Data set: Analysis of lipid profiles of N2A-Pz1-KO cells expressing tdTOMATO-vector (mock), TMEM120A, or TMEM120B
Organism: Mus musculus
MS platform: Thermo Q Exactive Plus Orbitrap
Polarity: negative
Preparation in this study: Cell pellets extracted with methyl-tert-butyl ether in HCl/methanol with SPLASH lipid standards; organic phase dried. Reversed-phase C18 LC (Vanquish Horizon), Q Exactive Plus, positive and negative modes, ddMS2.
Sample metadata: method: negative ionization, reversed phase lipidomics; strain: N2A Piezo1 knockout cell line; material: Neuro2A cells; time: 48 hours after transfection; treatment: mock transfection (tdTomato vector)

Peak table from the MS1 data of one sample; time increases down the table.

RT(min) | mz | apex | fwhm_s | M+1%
14.06 | 756.593 | 5.1e4 | 5 | -
14.07 | 815.646 | 1.2e5 | 7 | -
14.07 | 427.379 | 1.2e5 | 10 | -
14.07 | 989.696 | 7.0e4 | 5 | -
14.07 | 931.638 | 5.6e4 | 6 | -
14.08 | 910.648 | 1.4e5 | 9 | -
14.08 | 793.618 | 1.4e5 | 16 | -
14.08 | 1154.969 | 1.3e5 | 8 | 67
14.08 | 403.335 | 9.9e4 | 8 | -
14.08 | 555.384 | 9.9e4 | 7 | -
14.08 | 651.912 | 9.8e4 | 33 | -
14.09 | 429.376 | 3.1e5 | 11 | 31
14.09 | 907.686 | 2.3e5 | 12 | 52
14.09 | 659.547 | 2.3e5 | 18 | 42
14.09 | 438.440 | 2.2e5 | 11 | -
14.09 | 601.516 | 1.1e5 | 9 | -
14.09 | 609.902 | 9.6e4 | 19 | -
14.09 | 602.509 | 8.7e4 | 10 | -
14.09 | 802.562 | 8.1e4 | 12 | -
14.09 | 699.480 | 8.0e4 | 6 | -
14.09 | 475.377 | 6.9e4 | 9 | -
14.09 | 946.338 | 6.1e4 | 8 | -
14.09 | 837.552 | 4.9e4 | 3 | -
14.09 | 451.444 | 4.8e4 | 7 | -
14.10 | 850.605 | 2.3e5 | 15 | -
14.10 | 861.552 | 6.3e4 | 10 | -
14.10 | 255.160 | 5.5e4 | 10 | -
14.11 | 920.641 | 1.6e5 | 17 | -
14.11 | 995.258 | 8.4e4 | 5 | -
14.11 | 689.551 | 7.7e4 | 14 | -
14.11 | 988.688 | 7.2e4 | 3 | -
14.11 | 823.584 | 2.6e5 | 14 | -
14.11 | 579.394 | 2.0e5 | 21 | 44
14.11 | 626.564 | 1.7e5 | 12 | -
14.11 | 649.505 | 1.0e5 | 15 | -
14.12 | 600.513 | 2.5e5 | 11 | -
14.12 | 555.536 | 1.9e5 | 12 | 41
14.12 | 880.646 | 1.5e5 | 12 | -
14.12 | 1080.315 | 1.1e5 | 10 | -
14.12 | 908.358 | 8.4e4 | 12 | -
14.12 | 356.281 | 5.1e4 | 3 | -
14.12 | 847.410 | 4.7e4 | 9 | -
14.13 | 994.254 | 1.8e5 | 10 | -
14.13 | 542.490 | 9.1e4 | 14 | -
14.13 | 312.299 | 4.6e4 | 5 | -
14.14 | 627.532 | 3.1e5 | 11 | -
14.14 | 700.546 | 9.8e4 | 19 | -
14.14 | 832.663 | 9.5e4 | 3 | -
14.14 | 851.565 | 7.0e4 | 15 | -
14.14 | 996.252 | 6.6e4 | 11 | -
14.14 | 289.031 | 6.6e4 | 18 | -
14.14 | 947.663 | 4.5e4 | 5 | -
14.15 | 909.645 | 3.2e5 | 15 | -
14.15 | 930.634 | 2.0e5 | 14 | -
14.15 | 955.649 | 1.7e5 | 13 | 31
14.15 | 1021.273 | 1.6e5 | 9 | 38
14.15 | 772.586 | 1.5e5 | 10 | -
14.15 | 629.538 | 6.1e4 | 5 | -
14.15 | 765.551 | 4.8e4 | 4 | -
14.15 | 467.303 | 4.4e4 | 6 | -
14.16 | 473.282 | 1.9e5 | 10 | -
14.16 | 834.565 | 1.1e5 | 8 | -
14.16 | 849.318 | 1.0e5 | 11 | -
14.16 | 740.561 | 9.9e4 | 15 | -
14.16 | 807.552 | 8.9e4 | 9 | -
14.16 | 715.565 | 7.4e4 | 11 | -
14.17 | 651.576 | 2.8e5 | 11 | -
14.17 | 643.496 | 1.1e5 | 10 | -
14.17 | 834.625 | 1.0e5 | 8 | -
14.17 | 810.564 | 9.7e4 | 10 | 48
14.17 | 884.642 | 9.6e4 | 13 | -
14.17 | 877.580 | 6.1e4 | 8 | -
14.17 | 824.294 | 5.9e4 | 8 | -
14.17 | 757.578 | 5.6e4 | 10 | -
14.17 | 557.476 | 5.2e4 | 3 | -
14.17 | 831.661 | 1.8e5 | 16 | 49
14.17 | 685.564 | 1.3e5 | 10 | -
14.17 | 866.675 | 5.5e4 | 7 | -
14.18 | 850.562 | 1.4e5 | 11 | -
14.18 | 1020.305 | 1.2e5 | 9 | -
14.18 | 848.349 | 1.1e5 | 9 | -
14.18 | 881.650 | 9.7e4 | 13 | -
14.18 | 257.240 | 8.2e4 | 8 | -
14.18 | 741.564 | 6.9e4 | 7 | -
14.18 | 624.919 | 6.7e4 | 11 | -
14.18 | 647.573 | 6.0e4 | 10 | -
14.18 | 340.330 | 5.6e4 | 17 | -
14.18 | 215.092 | 5.5e4 | 5 | -
14.19 | 716.561 | 2.8e5 | 12 | -
14.19 | 897.645 | 2.3e5 | 15 | -
14.19 | 699.543 | 2.2e5 | 15 | -
14.19 | 859.647 | 2.1e5 | 10 | -
14.19 | 824.577 | 1.9e5 | 13 | -
14.19 | 628.536 | 1.4e5 | 12 | -
14.19 | 783.575 | 1.2e5 | 12 | -
14.19 | 534.000 | 1.1e5 | 81 | -
14.19 | 239.060 | 8.4e4 | 69 | -
14.19 | 840.661 | 7.4e4 | 7 | -
14.19 | 748.570 | 7.4e4 | 11 | -
14.19 | 839.567 | 4.8e4 | 5 | -
14.19 | 286.000 | 4.7e4 | 7 | -
14.19 | 1030.744 | 4.7e4 | 9 | -
14.20 | 875.617 | 1.2e5 | 14 | 69
14.20 | 797.582 | 7.4e4 | 8 | -
14.20 | 419.389 | 7.0e4 | 15 | -
14.20 | 835.568 | 6.8e4 | 9 | -
14.20 | 637.505 | 5.2e4 | 3 | -
14.20 | 601.496 | 5.1e4 | 4 | -
14.21 | 954.646 | 3.1e5 | 13 | -
14.21 | 934.656 | 1.6e5 | 13 | 54
14.21 | 626.528 | 9.5e4 | 9 | -
14.21 | 479.024 | 5.5e4 | 5 | -
14.21 | 1070.877 | 5.3e4 | 9 | -
14.21 | 361.257 | 5.3e4 | 7 | -
14.22 | 875.650 | 3.2e5 | 13 | -
14.22 | 653.547 | 1.5e5 | 8 | 52
14.22 | 932.698 | 7.9e4 | 10 | -
14.22 | 825.581 | 6.9e4 | 11 | -
14.22 | 1081.319 | 4.4e4 | 4 | -
14.22 | 879.655 | 4.4e4 | 5 | -
14.23 | 782.571 | 1.9e5 | 13 | -
14.23 | 858.682 | 1.6e5 | 10 | 34
14.23 | 481.426 | 1.5e5 | 12 | -
14.23 | 313.078 | 7.5e4 | 55 | -
14.23 | 672.486 | 5.5e4 | 7 | -
14.23 | 461.015 | 5.2e4 | 16 | -
14.24 | 876.576 | 9.3e4 | 12 | -
14.24 | 652.579 | 7.1e4 | 10 | -
14.24 | 890.640 | 6.6e4 | 12 | -
14.24 | 443.066 | 5.9e4 | 18 | -
14.24 | 821.569 | 5.7e4 | 9 | -
14.24 | 232.975 | 5.1e4 | 8 | -
14.24 | 888.574 | 4.9e4 | 13 | -
14.24 | 717.564 | 1.4e5 | 12 | -
14.24 | 845.650 | 8.3e4 | 12 | -
14.24 | 828.566 | 7.8e4 | 10 | -
14.24 | 239.096 | 6.1e4 | 37 | -
14.25 | 821.591 | 1.6e5 | 11 | -
14.25 | 922.657 | 1.4e5 | 13 | -
14.25 | 601.460 | 1.1e5 | 8 | -
14.25 | 705.678 | 1.0e5 | 12 | 64
14.25 | 389.289 | 7.4e4 | 34 | -
14.25 | 830.594 | 6.2e4 | 15 | -
14.25 | 410.408 | 4.8e4 | 5 | -
14.25 | 305.023 | 4.4e4 | 4 | -
14.26 | 857.678 | 2.6e5 | 19 | -
14.26 | 946.338 | 2.0e5 | 9 | -
14.26 | 556.445 | 1.1e5 | 9 | -
14.26 | 687.522 | 7.6e4 | 13 | -
14.26 | 1118.293 | 5.8e4 | 8 | -
14.27 | 250.976 | 2.0e5 | 229 | -
14.27 | 782.588 | 1.5e5 | 12 | 58
14.27 | 669.511 | 1.3e5 | 10 | -
14.27 | 315.229 | 4.8e4 | 6 | -
14.27 | 682.931 | 4.7e4 | 4 | -
14.28 | 382.377 | 3.5e5 | 11 | 14
14.28 | 699.522 | 1.6e5 | 9 | -
14.28 | 887.660 | 1.6e5 | 16 | -
14.28 | 638.573 | 1.5e5 | 13 | 43
14.28 | 465.009 | 8.6e4 | 41 | -
14.28 | 602.464 | 4.9e4 | 10 | -
14.28 | 327.181 | 4.6e4 | 12 | -
14.29 | 844.646 | 1.6e5 | 20 | -
14.29 | 600.532 | 6.0e4 | 10 | -
14.29 | 215.092 | 5.7e4 | 6 | -
14.30 | 809.639 | 2.7e5 | 12 | -
14.30 | 759.579 | 2.1e5 | 8 | 54
14.30 | 923.660 | 8.0e4 | 10 | -
14.30 | 613.505 | 6.4e4 | 10 | -
14.30 | 682.429 | 6.1e4 | 6 | -
14.30 | 211.134 | 5.6e4 | 25 | -
14.30 | 727.529 | 4.5e4 | 6 | -
14.30 | 886.657 | 2.4e5 | 16 | -
14.30 | 868.647 | 2.2e5 | 15 | 54
14.30 | 852.577 | 1.3e5 | 9 | 60
14.30 | 651.949 | 1.2e5 | 46 | -
14.30 | 241.181 | 4.6e4 | 10 | -
14.31 | 675.522 | 3.5e5 | 11 | 52
14.31 | 626.548 | 3.2e5 | 11 | 42
14.31 | 809.605 | 3.0e5 | 16 | 32
14.31 | 889.637 | 2.3e5 | 12 | -
14.31 | 895.665 | 2.1e5 | 15 | -
14.31 | 555.442 | 2.0e5 | 11 | -
14.31 | 758.573 | 1.8e5 | 11 | -
14.31 | 599.529 | 1.3e5 | 11 | -
14.31 | 742.576 | 1.3e5 | 10 | 56
14.31 | 862.648 | 1.0e5 | 12 | -
14.31 | 947.341 | 8.5e4 | 10 | -
14.31 | 601.526 | 6.6e4 | 5 | -
14.31 | 695.548 | 5.4e4 | 11 | -
14.31 | 615.463 | 5.0e4 | 6 | -
14.31 | 822.636 | 4.8e4 | 3 | -
14.32 | 820.588 | 1.8e5 | 12 | -
14.32 | 695.529 | 1.0e5 | 11 | 52
14.32 | 735.579 | 1.0e5 | 9 | -
14.32 | 628.480 | 8.8e4 | 11 | -
14.32 | 594.963 | 4.6e4 | 22 | -
14.33 | 883.666 | 5.9e4 | 15 | -
14.34 | 706.568 | 8.2e4 | 10 | -
14.34 | 654.495 | 7.7e4 | 13 | -
14.34 | 758.610 | 4.9e4 | 5 | -
14.34 | 836.582 | 4.9e4 | 12 | -
14.34 | 676.590 | 4.7e4 | 6 | -
14.34 | 269.088 | 4.4e4 | 10 | -
14.35 | 835.620 | 3.3e5 | 16 | 51
14.35 | 808.602 | 3.1e5 | 16 | -
14.35 | 537.489 | 1.2e5 | 17 | 39
14.35 | 676.671 | 9.5e4 | 10 | -
14.35 | 743.597 | 6.7e4 | 13 | -
14.35 | 996.654 | 5.8e4 | 10 | -
14.35 | 734.588 | 5.0e4 | 2 | -
14.35 | 255.160 | 5.0e4 | 11 | -
14.36 | 725.537 | 1.6e5 | 9 | -
14.36 | 874.701 | 1.3e5 | 4 | -
14.36 | 717.582 | 1.1e5 | 12 | -
14.36 | 810.598 | 9.4e4 | 14 | 56
14.36 | 527.395 | 8.9e4 | 10 | -
14.36 | 611.574 | 8.9e4 | 10 | -
14.36 | 784.585 | 8.4e4 | 21 | 75
14.36 | 848.688 | 7.8e4 | 12 | -
14.36 | 645.558 | 7.5e4 | 11 | -
14.36 | 761.594 | 6.3e4 | 16 | -
14.36 | 834.619 | 5.2e4 | 5 | -
14.36 | 922.283 | 5.0e4 | 4 | -
14.37 | 908.698 | 2.1e5 | 13 | 59
14.37 | 882.662 | 1.3e5 | 13 | -
14.37 | 675.668 | 1.1e5 | 11 | -
14.37 | 538.520 | 8.7e4 | 11 | -
14.37 | 627.476 | 9.0e4 | 13 | -
14.37 | 825.605 | 8.1e4 | 11 | -
14.37 | 896.668 | 7.8e4 | 12 | -
14.37 | 713.537 | 5.4e4 | 12 | -
14.38 | 781.597 | 2.4e5 | 13 | -
14.38 | 639.521 | 1.4e5 | 16 | -
14.38 | 927.680 | 1.3e5 | 11 | -
14.38 | 821.649 | 9.7e4 | 12 | -
14.38 | 492.889 | 6.6e4 | 312 | -
14.38 | 557.478 | 5.5e4 | 11 | -
14.38 | 704.512 | 5.1e4 | 10 | -
14.38 | 677.493 | 4.6e4 | 5 | -
14.38 | 890.273 | 4.5e4 | 4 | -
14.38 | 931.647 | 4.3e4 | 5 | -
14.39 | 812.581 | 2.9e5 | 15 | -
14.39 | 568.531 | 6.1e4 | 5 | -
14.39 | 708.581 | 5.4e4 | 7 | -
14.39 | 495.442 | 5.3e4 | 10 | -
14.40 | 894.662 | 3.3e5 | 17 | -
14.40 | 940.667 | 8.6e4 | 17 | 65
14.40 | 999.573 | 7.6e4 | 10 | -
14.40 | 569.553 | 6.7e4 | 14 | -
14.40 | 583.494 | 6.6e4 | 11 | -
14.40 | 845.650 | 6.3e4 | 7 | -
14.40 | 788.977 | 6.0e4 | 19 | -
14.40 | 821.633 | 5.6e4 | 10 | -
14.40 | 488.382 | 5.6e4 | 6 | -
14.40 | 920.678 | 4.7e4 | 4 | -
14.41 | 937.675 | 1.1e5 | 14 | -
14.41 | 958.668 | 7.3e4 | 12 | -
14.41 | 861.672 | 5.0e4 | 7 | -
14.42 | 813.584 | 1.4e5 | 14 | -
14.42 | 690.573 | 1.0e5 | 11 | -
14.42 | 844.683 | 6.0e4 | 11 | -
14.43 | 568.551 | 2.0e5 | 10 | -
14.43 | 934.713 | 1.9e5 | 13 | -
14.43 | 820.646 | 1.5e5 | 18 | -
14.43 | 878.669 | 5.2e4 | 11 | -
14.43 | 790.599 | 4.3e4 | 2 | -
14.43 | 317.250 | 1.3e5 | 36 | -
14.43 | 679.544 | 8.8e4 | 8 | -
14.43 | 592.567 | 5.9e4 | 4 | -
14.43 | 325.311 | 5.2e4 | 3 | -
14.44 | 628.544 | 2.6e5 | 10 | 46
14.44 | 758.600 | 1.9e5 | 10 | -
14.44 | 774.595 | 1.7e5 | 12 | -
14.44 | 622.520 | 7.2e4 | 9 | -
14.44 | 785.609 | 6.6e4 | 14 | -
14.44 | 570.522 | 5.4e4 | 7 | -
14.45 | 953.698 | 2.3e5 | 14 | -
14.45 | 936.672 | 2.0e5 | 15 | -
14.45 | 457.407 | 1.6e5 | 10 | -
14.45 | 501.414 | 9.5e4 | 9 | -
14.45 | 431.337 | 8.5e4 | 40 | -
14.45 | 423.412 | 7.0e4 | 9 | -
14.45 | 456.411 | 4.9e4 | 7 | -
14.45 | 215.092 | 4.8e4 | 7 | -
14.46 | 957.665 | 2.2e5 | 11 | -
14.46 | 1032.760 | 1.2e5 | 12 | 49
14.46 | 768.594 | 6.3e4 | 8 | -
14.46 | 955.705 | 5.9e4 | 9 | -
14.46 | 467.303 | 4.6e4 | 8 | -
14.46 | 253.145 | 4.6e4 | 8 | -
14.46 | 909.681 | 4.5e4 | 11 | -
14.47 | 678.541 | 3.2e5 | 14 | -
14.47 | 227.054 | 1.9e5 | 36 | -
14.47 | 851.617 | 1.3e5 | 12 | -
14.47 | 636.594 | 8.1e4 | 10 | -
14.47 | 653.492 | 5.5e4 | 9 | -
14.48 | 477.392 | 1.7e5 | 10 | 34
14.48 | 884.678 | 1.3e5 | 15 | -
14.48 | 629.517 | 5.9e4 | 4 | -
14.48 | 1132.569 | 4.7e4 | 7 | -
14.48 | 897.709 | 4.6e4 | 6 | -
14.49 | 954.702 | 1.4e5 | 13 | -
14.49 | 670.531 | 9.3e4 | 8 | -
14.49 | 458.410 | 5.8e4 | 8 | -
14.49 | 343.285 | 4.8e4 | 5 | -
14.49 | 846.663 | 3.4e5 | 20 | -
14.49 | 397.396 | 2.4e5 | 9 | -
14.49 | 877.632 | 2.2e5 | 15 | -
14.49 | 603.476 | 1.9e5 | 10 | -
14.49 | 850.615 | 1.9e5 | 11 | -
14.49 | 665.536 | 1.3e5 | 16 | 40
14.49 | 672.530 | 1.3e5 | 9 | -
14.49 | 689.587 | 1.1e5 | 17 | -
14.49 | 924.673 | 1.0e5 | 18 | 63
14.49 | 903.648 | 9.7e4 | 12 | 54
14.49 | 847.649 | 9.7e4 | 12 | -
14.49 | 270.252 | 6.5e4 | 18 | -
14.49 | 431.366 | 6.5e4 | 8 | -
14.49 | 298.156 | 5.7e4 | 17 | -
14.49 | 315.229 | 5.3e4 | 16 | -
14.49 | 901.601 | 5.2e4 | 4 | -
14.49 | 631.545 | 5.0e4 | 6 | -
14.49 | 503.408 | 4.3e4 | 5 | -
14.50 | 744.591 | 2.3e5 | 11 | -
14.50 | 674.503 | 1.2e5 | 10 | -
14.50 | 737.595 | 1.0e5 | 8 | 40
14.50 | 1129.594 | 9.8e4 | 12 | 56
14.50 | 463.452 | 9.8e4 | 17 | -
14.50 | 908.678 | 9.5e4 | 15 | -
14.50 | 963.693 | 6.5e4 | 12 | -
14.50 | 664.588 | 5.2e4 | 6 | -
14.51 | 860.698 | 3.2e5 | 12 | 25
14.51 | 654.559 | 1.6e5 | 10 | -
14.51 | 933.709 | 1.3e5 | 15 | -
14.51 | 583.567 | 1.0e5 | 13 | -
14.51 | 747.724 | 9.7e4 | 10 | 59
14.51 | 852.613 | 9.4e4 | 13 | 58
14.51 | 699.580 | 7.7e4 | 12 | -
14.51 | 690.554 | 7.1e4 | 15 | -
14.51 | 605.473 | 6.3e4 | 7 | -
14.51 | 366.271 | 6.0e4 | 12 | -
14.51 | 496.437 | 5.8e4 | 6 | -
14.51 | 749.597 | 4.9e4 | 9 | -
14.51 | 788.978 | 4.3e4 | 4 | -
14.52 | 671.527 | 3.1e5 | 10 | -
14.52 | 477.468 | 2.6e5 | 14 | 40
14.52 | 728.577 | 2.5e5 | 14 | -
14.52 | 480.487 | 1.9e5 | 12 | -
14.52 | 982.677 | 1.5e5 | 12 | 54
14.52 | 885.682 | 7.2e4 | 12 | -
14.52 | 854.594 | 6.6e4 | 11 | -
14.52 | 640.524 | 6.3e4 | 12 | -
14.53 | 682.586 | 1.3e5 | 11 | -
14.53 | 876.629 | 8.4e4 | 11 | -
14.53 | 838.598 | 7.9e4 | 13 | -
14.53 | 604.479 | 7.5e4 | 12 | -
14.53 | 880.610 | 7.4e4 | 17 | 63
14.54 | 823.607 | 1.5e5 | 10 | -
14.54 | 903.682 | 1.3e5 | 11 | -
14.54 | 288.994 | 9.8e4 | 294 | -
14.54 | 856.692 | 9.3e4 | 12 | -
14.55 | 745.595 | 1.0e5 | 12 | -
14.55 | 740.621 | 8.7e4 | 9 | -
14.55 | 656.546 | 8.6e4 | 10 | -
14.56 | 680.577 | 2.3e5 | 10 | -
14.56 | 680.612 | 1.6e5 | 10 | -
14.56 | 657.516 | 1.4e5 | 6 | -
14.56 | 696.548 | 1.4e5 | 10 | -
14.56 | 345.282 | 1.3e5 | 50 | -
14.56 | 878.635 | 1.1e5 | 14 | -
14.56 | 632.492 | 1.0e5 | 9 | -
14.56 | 885.709 | 8.7e4 | 9 | -
14.56 | 962.690 | 8.4e4 | 12 | -
14.56 | 582.547 | 6.5e4 | 10 | -
14.56 | 201.113 | 5.8e4 | 9 | -
14.56 | 527.447 | 5.4e4 | 9 | -
14.56 | 361.257 | 4.5e4 | 16 | -
14.56 | 727.553 | 2.6e5 | 10 | -
14.56 | 783.613 | 1.2e5 | 12 | -
14.56 | 226.058 | 1.1e5 | 25 | -
14.56 | 874.083 | 8.8e4 | 9 | -
14.56 | 447.421 | 7.8e4 | 12 | -
14.56 | 477.027 | 6.0e4 | 48 | -
14.56 | 724.647 | 5.9e4 | 9 | -
14.56 | 690.606 | 4.9e4 | 6 | -
14.57 | 926.688 | 3.2e5 | 15 | -
14.57 | 888.673 | 1.7e5 | 17 | -
14.57 | 962.785 | 1.1e5 | 8 | -
14.57 | 887.622 | 5.3e4 | 8 | -
14.58 | 715.553 | 2.9e5 | 10 | 55
14.58 | 822.603 | 2.7e5 | 12 | -
14.58 | 849.625 | 1.7e5 | 13 | -
14.59 | 782.610 | 2.6e5 | 11 | -
14.59 | 666.604 | 2.3e5 | 14 | 43
14.59 | 916.666 | 1.5e5 | 13 | -
14.59 | 950.691 | 1.1e5 | 11 | -
14.59 | 874.585 | 8.2e4 | 11 | -
14.59 | 821.568 | 6.3e4 | 15 | -
14.59 | 1037.782 | 6.2e4 | 9 | -
